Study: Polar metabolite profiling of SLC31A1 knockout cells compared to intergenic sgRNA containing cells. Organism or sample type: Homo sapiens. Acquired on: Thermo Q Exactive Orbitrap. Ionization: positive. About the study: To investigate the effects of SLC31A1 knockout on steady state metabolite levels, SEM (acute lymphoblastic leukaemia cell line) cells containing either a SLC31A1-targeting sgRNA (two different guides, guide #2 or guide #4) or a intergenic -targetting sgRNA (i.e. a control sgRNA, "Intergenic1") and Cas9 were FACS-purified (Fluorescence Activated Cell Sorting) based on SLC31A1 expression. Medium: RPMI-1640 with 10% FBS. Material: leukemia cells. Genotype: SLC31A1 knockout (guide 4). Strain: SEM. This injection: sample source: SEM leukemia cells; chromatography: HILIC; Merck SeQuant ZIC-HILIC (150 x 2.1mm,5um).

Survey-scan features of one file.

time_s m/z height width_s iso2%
572 277.055 5.0e5 13 -
572 266.123 4.7e5 24 -
572 393.102 4.7e5 28 -
572 237.108 4.2e5 26 -
572 209.056 2.6e5 29 -
572 339.070 2.4e5 22 -
572 168.138 2.2e5 37 -
572 179.045 2.2e5 7 -
573 228.050 1.8e6 13 -
573 245.077 1.6e6 14 -
573 299.123 8.1e5 12 -
573 376.123 7.3e5 22 -
573 227.066 4.1e5 17 -
573 212.106 3.4e5 8 -
573 223.092 3.0e5 14 -
573 307.113 3.0e5 25 -
573 373.123 3.0e5 23 -
573 221.085 2.5e5 17 -
573 256.092 2.3e5 15 -
573 322.076 2.2e5 16 -
574 87.044 1.8e6 10 -
574 248.124 1.1e6 16 -
574 330.081 4.0e5 24 -
574 162.068 3.9e5 15 -
574 285.070 3.2e5 8 -
574 347.058 3.1e5 14 -
574 433.095 3.0e5 17 -
574 414.124 2.9e5 24 -
574 424.144 2.6e5 21 -
574 262.103 2.4e5 12 -
575 101.060 1.6e6 15 -
575 166.071 7.9e5 16 -
575 100.076 6.0e5 10 -
575 196.081 2.5e5 14 -
576 327.071 5.9e5 23 -
576 425.044 2.8e5 8 -
577 229.082 1.4e6 12 -
577 258.061 6.9e5 15 -
577 403.084 6.8e5 14 -
577 155.045 3.5e5 22 -
577 400.243 2.4e5 22 -
577 329.049 2.2e5 10 -
577 227.114 2.2e5 8 -
577 134.045 2.2e5 13 -
579 191.066 1.6e6 13 -
579 363.092 1.3e6 21 -
579 366.102 8.2e5 17 -
579 154.050 8.2e5 16 -
579 177.066 7.6e5 12 -
579 145.061 6.9e5 12 -
579 318.118 5.9e5 20 -
579 164.034 5.9e5 14 -
579 345.081 5.5e5 22 -
579 222.037 5.1e5 10 -
579 195.076 3.9e5 18 -
579 358.077 3.5e5 15 -
579 162.021 3.2e5 12 -
579 108.044 2.9e5 8 -
579 281.106 2.7e5 21 -
579 312.071 2.6e5 23 -
579 560.181 2.5e5 8 -
579 313.175 2.2e5 25 -
580 185.056 1.1e6 10 -
580 375.091 6.0e5 30 -
580 370.145 5.7e5 10 -
580 194.045 3.8e5 9 -
580 486.145 2.7e5 10 -
580 166.097 2.5e5 33 -
581 191.102 9.7e5 18 -
581 145.050 8.8e5 14 -
581 115.039 8.6e5 13 -
581 127.039 8.5e5 13 -
581 246.108 7.1e5 12 -
581 279.118 6.4e5 16 -
581 97.028 5.2e5 14 -
581 90.091 2.9e5 15 -
581 176.055 2.8e5 8 -
581 117.066 2.7e5 13 -
581 224.076 2.6e5 8 -
581 254.087 2.2e5 12 -
582 126.055 1.3e6 14 -
582 221.077 7.0e5 18 -
582 196.060 6.3e5 10 -
582 274.055 6.0e5 17 -
582 275.087 5.4e5 18 -
582 136.039 3.5e5 17 -
582 161.092 2.9e5 20 -
582 405.100 2.8e5 13 -
582 158.081 2.2e5 22 -
582 266.115 2.2e5 8 -
583 88.039 8.6e5 15 -
583 391.173 7.6e5 13 -
583 298.097 7.2e5 12 -
583 163.073 2.9e5 17 -
583 279.159 2.8e5 38 -
583 228.098 2.4e5 7 -
584 150.076 1.5e6 9 -
584 330.129 9.1e5 10 -
584 122.071 4.3e5 30 -
584 234.051 4.3e5 9 -
584 326.107 2.2e5 12 -
586 265.111 1.5e6 33 -
586 328.066 6.7e5 13 -
586 247.140 5.3e5 5 -
587 86.096 1.3e6 5 -
587 110.057 1.1e6 9 -
587 184.045 8.5e5 5 -
587 187.126 4.8e5 9 -
588 216.063 1.4e6 13 -
588 184.056 1.4e6 9 -
588 144.048 3.0e5 21 -
589 184.087 1.9e6 14 -
589 184.097 1.6e6 9 -
589 184.054 1.5e6 6 -
589 184.089 1.4e6 18 -
589 148.054 1.2e6 7 -
589 148.012 4.8e5 10 -
589 184.967 4.0e5 9 -
590 136.064 1.5e6 9 -
590 156.042 1.1e6 11 -
590 389.120 7.1e5 10 -
590 131.034 6.1e5 13 -
590 146.165 6.0e5 10 -
590 202.977 4.5e5 20 -
590 445.977 3.7e5 35 -
590 131.047 3.0e5 14 -
591 86.096 1.9e6 10 -
591 339.107 1.2e6 9 -
591 71.073 8.3e5 9 -
591 80.973 7.8e5 7 -
591 89.055 5.0e5 9 -
591 85.028 4.7e5 25 -
592 340.027 1.6e6 17 -
592 263.049 1.5e6 17 -
592 166.026 1.1e6 15 -
592 164.055 7.6e5 21 -
592 207.059 4.8e5 18 -
592 428.107 3.8e5 6 -
594 277.055 6.3e5 13 -
594 275.039 5.7e5 11 -
595 114.055 4.8e5 21 -
595 95.060 2.6e5 24 -
596 114.091 1.4e6 24 -
596 203.102 4.1e5 14 -
596 244.165 3.4e5 7 -
597 176.103 1.5e6 10 -
597 284.032 5.4e5 17 -
597 214.099 5.2e5 106 -
597 116.071 4.5e5 23 -
597 215.103 4.1e5 17 -
597 213.094 3.6e5 16 -
597 274.055 3.0e5 10 -
597 135.102 2.9e5 479 -
597 181.090 2.7e5 7 -
597 146.081 2.5e5 50 -
597 81.045 2.3e5 6 -
598 282.118 1.7e6 14 -
598 688.133 1.0e6 12 -
598 184.050 6.0e5 8 -
598 267.118 4.9e5 29 -
598 231.050 3.3e5 10 -
599 203.066 1.0e6 12 -
599 346.113 3.1e5 23 -
599 403.085 2.7e5 15 -
599 356.097 2.3e5 8 -
599 184.020 2.3e5 8 -
600 222.029 1.3e6 26 -
600 310.113 9.7e5 25 -
600 301.103 5.1e5 22 -
600 229.082 4.2e5 14 -
600 196.060 4.0e5 22 -
602 134.045 1.8e6 9 -
602 118.050 1.5e6 14 -
602 246.097 4.2e5 68 -
602 303.118 3.4e5 28 -
602 689.136 3.3e5 10 -
602 213.050 3.1e5 9 -
602 92.046 2.9e5 9 -
602 74.060 2.5e5 21 -
602 213.123 2.4e5 20 -
602 272.999 2.3e5 9 -
603 185.044 1.9e6 10 -
603 139.055 1.4e6 9 -
603 203.055 1.2e6 14 -
603 527.051 9.1e5 15 -
603 243.097 5.8e5 23 -
603 276.107 4.2e5 22 -
603 184.045 3.9e5 7 -
603 239.066 3.4e5 15 -
603 376.026 2.6e5 12 -
603 326.087 2.2e5 18 -
603 155.034 2.2e5 9 -
604 214.035 1.3e6 13 -
604 273.072 5.3e5 15 -
604 404.118 4.8e5 21 -
604 375.090 4.3e5 30 -
604 224.055 3.6e5 26 -
604 226.071 3.4e5 48 -
604 468.134 3.4e5 14 -
604 289.054 3.3e5 10 -
604 361.123 2.5e5 6 -
604 248.113 2.4e5 16 -
605 140.011 1.0e6 10 -
605 195.003 6.8e5 9 -
605 192.050 6.5e5 12 -
605 210.061 5.9e5 12 -
605 233.077 3.9e5 24 -
605 146.045 3.2e5 22 -
605 306.074 3.2e5 10 -
605 250.998 2.9e5 10 -
605 341.097 2.7e5 23 -
605 378.068 2.5e5 8 -
605 312.092 2.3e5 18 -
605 180.029 2.2e5 17 -
606 215.016 1.7e6 8 -
606 279.118 9.0e5 17 -
606 261.108 4.2e5 20 -
606 510.068 3.2e5 10 -
606 307.113 3.1e5 16 -
606 284.097 2.7e5 12 -
606 327.070 2.7e5 12 -
606 321.045 2.6e5 12 -
607 166.127 5.7e5 8 -
607 286.103 4.8e5 12 -
607 301.053 4.7e5 16 -
607 215.094 2.3e5 95 -
609 275.087 1.9e6 13 -
609 166.062 1.3e6 20 -
609 429.039 6.1e5 12 -
609 243.050 5.4e5 13 -
609 74.023 4.7e5 28 -
609 366.083 4.0e5 12 -
609 279.071 3.7e5 13 -
610 284.076 6.3e5 18 -
610 277.103 5.8e5 22 -
610 263.076 5.7e5 10 -
610 370.134 4.5e5 17 -
610 257.077 4.3e5 14 -
610 273.108 3.6e5 46 -
610 298.092 3.2e5 14 -
610 191.164 3.2e5 479 -
610 324.128 2.8e5 30 -
610 166.082 2.7e5 12 -
610 85.028 2.4e5 27 -
611 234.077 2.0e6 27 -
611 277.150 8.1e5 12 -
611 269.076 7.4e5 10 -
611 223.100 4.4e5 26 -
611 287.158 3.7e5 9 -
611 183.113 3.2e5 18 -
611 373.123 3.0e5 14 -
611 187.071 2.8e5 40 -
611 186.095 2.5e5 47 -
611 424.144 2.4e5 54 -
611 81.045 2.2e5 44 -
611 181.097 2.2e5 16 -
612 321.053 8.9e5 12 -
612 175.071 7.8e5 13 -
612 489.114 7.1e5 10 -
612 313.175 2.7e5 17 -
612 426.103 2.4e5 13 -
613 250.051 5.8e5 22 -
613 187.021 5.0e5 6 -
613 393.102 4.5e5 28 -
613 241.154 3.3e5 24 -
613 405.100 2.9e5 41 -
613 348.070 2.6e5 20 -
613 401.118 2.4e5 53 -
614 72.044 6.6e5 14 -
614 576.176 2.4e5 15 -
615 242.066 1.7e6 31 -
615 156.077 5.0e5 22 -
615 212.084 4.2e5 39 -
615 757.085 3.2e5 10 -
615 103.039 3.1e5 12 -
615 141.066 2.3e5 57 -
615 275.135 2.3e5 7 -
615 331.113 2.2e5 51 -
617 608.088 1.3e6 13 -
617 146.165 4.6e5 16 -
617 360.139 4.4e5 12 -
617 118.079 2.7e5 18 -
618 167.068 1.0e6 20 -
618 188.052 9.1e5 10 -
618 138.055 7.6e5 15 -
618 72.044 6.6e5 10 -
618 296.064 6.2e5 12 -
618 244.048 4.8e5 13 -
618 773.149 4.3e5 9 -
618 117.066 4.2e5 27 -
618 112.039 3.2e5 35 -
618 542.135 3.0e5 15 -
618 320.108 2.8e5 16 -
618 630.068 2.7e5 10 -
619 245.113 2.0e6 14 -
619 394.134 1.3e6 20 -
619 359.060 1.1e6 17 -
619 339.120 6.1e5 12 -
619 184.141 5.8e5 22 -
619 271.092 3.7e5 47 -
619 243.069 3.0e5 13 -
619 315.118 2.6e5 20 -
619 361.102 2.3e5 7 -
619 399.052 2.1e5 15 -
620 166.065 2.0e6 17 -
620 212.055 1.8e6 29 -
620 374.107 1.6e6 17 -
620 270.044 9.7e5 18 -
620 194.045 5.1e5 12 -
620 227.066 4.8e5 14 -
620 189.087 3.8e5 32 -
620 111.055 3.8e5 27 -
620 306.118 3.6e5 38 -
620 377.158 3.2e5 10 -
620 197.056 3.2e5 21 -
620 192.067 3.1e5 18 -
620 269.048 2.6e5 18 -
620 355.113 2.5e5 17 -
620 173.092 2.5e5 7 -
620 609.091 2.3e5 12 -
620 428.139 2.3e5 37 -
621 153.066 3.2e5 32 -
621 187.126 2.9e5 599 -
621 392.287 2.8e5 484 -
621 425.118 2.8e5 14 -
622 215.066 8.3e5 17 -
622 196.081 8.1e5 21 -
622 245.077 5.5e5 53 -
622 266.123 2.6e5 37 -
622 168.065 2.5e5 32 -
624 252.048 7.0e5 13 -
624 207.097 4.2e5 17 -
624 318.118 2.6e5 41 -
625 376.123 5.3e5 27 -
625 450.124 5.2e5 15 -
625 202.180 4.5e5 492 -
625 329.005 3.9e5 628 -
625 383.217 2.7e5 262 -
625 184.138 2.6e5 8 -
625 139.050 2.6e5 78 -
625 279.159 2.4e5 68 -
626 174.076 1.8e6 16 -
626 340.063 5.8e5 10 -
626 185.056 5.1e5 22 -
626 433.095 3.0e5 35 -
627 197.092 8.5e5 23 -
627 156.065 6.0e5 24 -
627 255.047 4.6e5 9 -
627 212.087 3.2e5 7 -
627 201.087 2.9e5 75 -
627 336.128 2.3e5 21 -
628 304.102 1.9e6 61 -
628 167.034 7.5e5 13 -
628 197.044 6.1e5 13 -
628 299.087 4.5e5 20 -
628 155.045 2.5e5 14 -
629 134.118 1.0e6 20 -
629 220.045 3.3e5 9 -
629 225.050 3.2e5 12 -
629 139.039 2.6e5 38 -
629 305.026 2.5e5 8 -
629 296.076 2.2e5 21 -
630 231.097 2.1e6 12 -
630 204.087 1.6e6 44 -
630 289.053 1.4e6 10 -
630 191.066 9.6e5 13 -
630 171.040 9.0e5 9 -
630 377.118 3.0e5 44 -
630 137.023 2.5e5 13 -
630 356.097 2.2e5 70 -
632 260.076 1.4e6 51 -
632 173.044 1.0e6 9 -
632 235.092 6.9e5 23 -
632 274.092 5.7e5 84 -
632 155.034 3.4e5 17 -
632 275.037 2.3e5 9 -
633 217.082 8.6e5 15 -
633 217.032 8.4e5 10 -
633 249.060 7.3e5 12 -
633 269.077 6.0e5 27 -
633 422.129 4.5e5 60 -
633 434.128 2.6e5 66 -
633 360.113 2.4e5 18 -
633 241.031 2.2e5 6 -
634 249.045 1.4e6 12 -
634 334.113 8.3e5 38 -
634 392.118 6.1e5 80 -
634 172.116 5.0e5 438 -
635 293.098 1.5e6 38 -
635 326.108 9.8e5 40 -
635 300.071 7.8e5 75 -
635 439.020 3.4e5 13 -
635 349.075 2.5e5 22 -
636 164.055 1.7e6 10 -
636 329.097 3.3e5 51 -
636 271.043 2.4e5 33 -
637 352.123 1.4e6 22 -
637 305.097 7.6e5 37 -
637 352.104 7.1e5 16 -
637 226.056 6.4e5 9 -
